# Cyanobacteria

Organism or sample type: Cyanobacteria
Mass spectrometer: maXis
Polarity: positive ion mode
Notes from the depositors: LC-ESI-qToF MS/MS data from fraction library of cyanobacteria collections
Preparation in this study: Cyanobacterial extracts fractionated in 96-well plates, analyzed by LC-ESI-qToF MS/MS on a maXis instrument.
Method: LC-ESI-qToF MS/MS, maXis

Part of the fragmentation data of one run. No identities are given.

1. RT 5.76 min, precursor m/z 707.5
<peaks>
x:161.1 | ab:4;
x:169.8 | ab:4;
x:227.0 | ab:7;
x:236.1 | ab:4;
x:261.1 | ab:4;
x:286.3 | ab:4;
x:341.3 | ab:4;
x:349.2 | ab:4;
x:419.2 | ab:4;
x:446.9 | ab:4;
x:467.5 | ab:4;
x:474.4 | ab:8;
x:499.8 | ab:4;
x:659.2 | ab:4;
x:703.5 | ab:4;
x:707.3 | ab:4;
x:707.5 | ab:100;
x:707.6 | ab:5
</peaks>

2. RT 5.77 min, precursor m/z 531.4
<peaks>
x:109.1 | ab:5;
x:159.0 | ab:5;
x:226.9 | ab:11;
x:229.1 | ab:4;
x:235.1 | ab:6;
x:245.1 | ab:5;
x:245.2 | ab:5;
x:307.2 | ab:5;
x:356.2 | ab:5;
x:397.3 | ab:9;
x:398.9 | ab:5;
x:403.3 | ab:5;
x:412.3 | ab:5;
x:425.3 | ab:4;
x:497.3 | ab:4;
x:529.3 | ab:8;
x:531.4 | ab:100;
x:531.4 | ab:5
</peaks>

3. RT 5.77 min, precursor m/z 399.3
<peaks>
x:68.7 | ab:12;
x:129.0 | ab:8;
x:175.0 | ab:10;
x:193.2 | ab:9;
x:201.1 | ab:7;
x:227.0 | ab:9;
x:270.3 | ab:10;
x:287.1 | ab:40;
x:302.2 | ab:10;
x:322.9 | ab:9;
x:331.2 | ab:8;
x:357.1 | ab:8;
x:397.3 | ab:6;
x:397.3 | ab:12;
x:397.4 | ab:8;
x:399.2 | ab:9;
x:399.3 | ab:100
</peaks>

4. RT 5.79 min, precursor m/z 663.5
<peaks>
x:125.0 | ab:2;
x:167.0 | ab:1;
x:213.0 | ab:1;
x:225.2 | ab:1;
x:235.2 | ab:2;
x:270.3 | ab:2;
x:337.2 | ab:2;
x:362.9 | ab:3;
x:365.2 | ab:1;
x:407.4 | ab:2;
x:409.3 | ab:2;
x:413.9 | ab:2;
x:547.4 | ab:2;
x:627.4 | ab:2;
x:659.5 | ab:2;
x:661.5 | ab:2;
x:661.5 | ab:2;
x:663.5 | ab:100
</peaks>

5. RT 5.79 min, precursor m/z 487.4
<peaks>
x:203.2 | ab:7;
x:226.9 | ab:6;
x:311.3 | ab:8;
x:366.9 | ab:5;
x:406.1 | ab:6;
x:413.3 | ab:6;
x:419.2 | ab:9;
x:423.1 | ab:6;
x:447.4 | ab:6;
x:485.1 | ab:19;
x:485.3 | ab:5;
x:485.4 | ab:11;
x:487.1 | ab:9;
x:487.3 | ab:10;
x:487.4 | ab:100;
x:487.5 | ab:7
</peaks>

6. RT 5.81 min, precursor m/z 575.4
<peaks>
x:148.4 | ab:2;
x:153.1 | ab:1;
x:167.1 | ab:1;
x:302.2 | ab:1;
x:305.2 | ab:1;
x:307.3 | ab:1;
x:328.5 | ab:1;
x:352.4 | ab:1;
x:371.2 | ab:1;
x:439.1 | ab:2;
x:476.9 | ab:1;
x:507.1 | ab:1;
x:541.3 | ab:2;
x:556.8 | ab:1;
x:573.0 | ab:1;
x:575.4 | ab:3;
x:575.4 | ab:100;
x:575.5 | ab:2
</peaks>

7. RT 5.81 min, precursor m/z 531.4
<peaks>
x:119.1 | ab:2;
x:163.9 | ab:2;
x:203.1 | ab:3;
x:217.0 | ab:2;
x:226.9 | ab:2;
x:277.2 | ab:2;
x:293.1 | ab:2;
x:419.1 | ab:2;
x:464.1 | ab:2;
x:498.3 | ab:2;
x:529.3 | ab:2;
x:529.3 | ab:6;
x:529.9 | ab:2;
x:531.2 | ab:2;
x:531.4 | ab:100;
x:531.5 | ab:2;
x:531.5 | ab:3;
x:531.6 | ab:2
</peaks>

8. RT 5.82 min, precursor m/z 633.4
<peaks>
x:141.0 | ab:7;
x:156.1 | ab:6;
x:159.0 | ab:21;
x:166.1 | ab:6;
x:225.1 | ab:7;
x:227.0 | ab:27;
x:228.0 | ab:6;
x:294.9 | ab:7;
x:305.2 | ab:9;
x:325.2 | ab:7;
x:362.9 | ab:24;
x:371.2 | ab:6;
x:430.9 | ab:34;
x:499.2 | ab:6;
x:502.9 | ab:6;
x:569.4 | ab:10;
x:630.4 | ab:8;
x:633.4 | ab:100
</peaks>

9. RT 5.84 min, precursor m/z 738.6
<peaks>
x:82.1 | ab:7;
x:144.1 | ab:9;
x:226.9 | ab:11;
x:236.1 | ab:29;
x:430.9 | ab:7;
x:456.4 | ab:13;
x:474.4 | ab:26;
x:475.4 | ab:11;
x:476.4 | ab:7;
x:482.4 | ab:7;
x:500.4 | ab:47;
x:501.4 | ab:11;
x:566.9 | ab:7;
x:660.5 | ab:6;
x:735.5 | ab:12;
x:736.5 | ab:11;
x:738.5 | ab:13;
x:738.6 | ab:100
</peaks>

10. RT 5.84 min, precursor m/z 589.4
<peaks>
x:195.1 | ab:8;
x:230.2 | ab:5;
x:249.2 | ab:6;
x:285.3 | ab:7;
x:300.3 | ab:5;
x:371.2 | ab:6;
x:387.9 | ab:6;
x:494.6 | ab:7;
x:554.4 | ab:5;
x:569.0 | ab:5;
x:585.9 | ab:9;
x:586.4 | ab:8;
x:586.4 | ab:5;
x:587.4 | ab:7;
x:587.4 | ab:6;
x:587.5 | ab:9;
x:587.6 | ab:7;
x:589.4 | ab:100
</peaks>

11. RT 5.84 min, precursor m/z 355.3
<peaks>
x:134.1 | ab:7;
x:141.1 | ab:8;
x:186.2 | ab:6;
x:205.1 | ab:5;
x:251.2 | ab:6;
x:255.6 | ab:9;
x:259.2 | ab:7;
x:293.2 | ab:6;
x:298.1 | ab:7;
x:298.3 | ab:12;
x:313.3 | ab:6;
x:325.4 | ab:8;
x:331.3 | ab:15;
x:338.3 | ab:18;
x:353.2 | ab:6;
x:355.2 | ab:11;
x:355.3 | ab:100;
x:355.4 | ab:7
</peaks>

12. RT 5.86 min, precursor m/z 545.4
<peaks>
x:119.1 | ab:5;
x:193.0 | ab:5;
x:283.2 | ab:5;
x:294.2 | ab:5;
x:323.1 | ab:7;
x:342.0 | ab:5;
x:411.1 | ab:5;
x:413.2 | ab:5;
x:419.2 | ab:6;
x:505.0 | ab:5;
x:511.8 | ab:6;
x:512.3 | ab:7;
x:531.3 | ab:6;
x:542.4 | ab:9;
x:542.7 | ab:6;
x:543.4 | ab:7;
x:543.5 | ab:9;
x:545.4 | ab:100
</peaks>
